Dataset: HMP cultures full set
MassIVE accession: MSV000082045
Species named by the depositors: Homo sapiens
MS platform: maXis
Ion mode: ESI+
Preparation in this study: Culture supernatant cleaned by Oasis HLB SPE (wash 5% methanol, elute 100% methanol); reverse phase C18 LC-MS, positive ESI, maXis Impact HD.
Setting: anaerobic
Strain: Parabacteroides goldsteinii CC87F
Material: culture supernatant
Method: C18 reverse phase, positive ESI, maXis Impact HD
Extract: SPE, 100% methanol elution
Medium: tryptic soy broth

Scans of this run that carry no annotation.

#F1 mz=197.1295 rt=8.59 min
# MZ	rel_int
94.068	8.6
98.064	9.4
109.105	14.8
119.085	9.4
120.082	23.4
142.084	9.4
152.104	8.6
154.073	20.7
166.091	12.9
178.085	9.4
180.114	7.4
197.127	100.0

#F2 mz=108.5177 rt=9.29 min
# MZ	rel_int
92.050	100.0

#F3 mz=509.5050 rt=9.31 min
# MZ	rel_int
226.215	14.9
243.246	7.4
253.264	36.5
254.250	84.5
255.249	21.5
271.277	53.7
272.281	8.2
281.293	26.5
282.281	100.0
283.283	12.1
299.306	50.6
300.311	10.6
309.326	4.9
310.313	10.6
327.334	10.0
491.510	5.1
509.501	53.7

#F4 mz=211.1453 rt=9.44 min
# MZ	rel_int
86.094	13.8
98.059	16.6
119.048	9.3
120.059	7.3
137.094	7.0
142.070	7.3
153.067	6.2
183.152	7.9
184.163	5.6
195.087	5.6
211.146	100.0

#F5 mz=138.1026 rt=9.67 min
# MZ	rel_int
77.940	12.2
79.019	11.7
91.054	11.3
95.078	9.1
106.936	7.8
109.073	10.9
111.093	10.4
119.951	8.3
138.101	100.0

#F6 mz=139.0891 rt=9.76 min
# MZ	rel_int
97.076	15.1
99.081	11.5
109.077	8.3
111.055	6.8
120.056	15.1
139.087	100.0

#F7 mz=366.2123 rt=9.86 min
# MZ	rel_int
83.062	11.6
110.067	23.2
120.085	10.2
123.037	8.5
137.056	12.0
160.044	9.2
161.102	9.2
165.055	19.0
178.137	38.0
203.106	40.1
223.157	41.6
233.112	9.2
248.159	9.9
251.152	100.0
293.132	8.8
350.222	12.0
364.248	11.3
364.287	9.5

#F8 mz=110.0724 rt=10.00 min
# MZ	rel_int
93.053	5.1
110.073	100.0

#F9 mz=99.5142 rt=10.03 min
# MZ	rel_int
78.001	7.0
79.001	16.5
87.006	27.1
88.006	100.0
89.003	19.1
96.011	9.8
97.011	97.3
98.009	30.9

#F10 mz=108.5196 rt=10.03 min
# MZ	rel_int
78.000	16.3
86.009	8.6
87.006	100.0
88.007	4.2
95.014	7.4
96.011	33.5
99.950	4.2
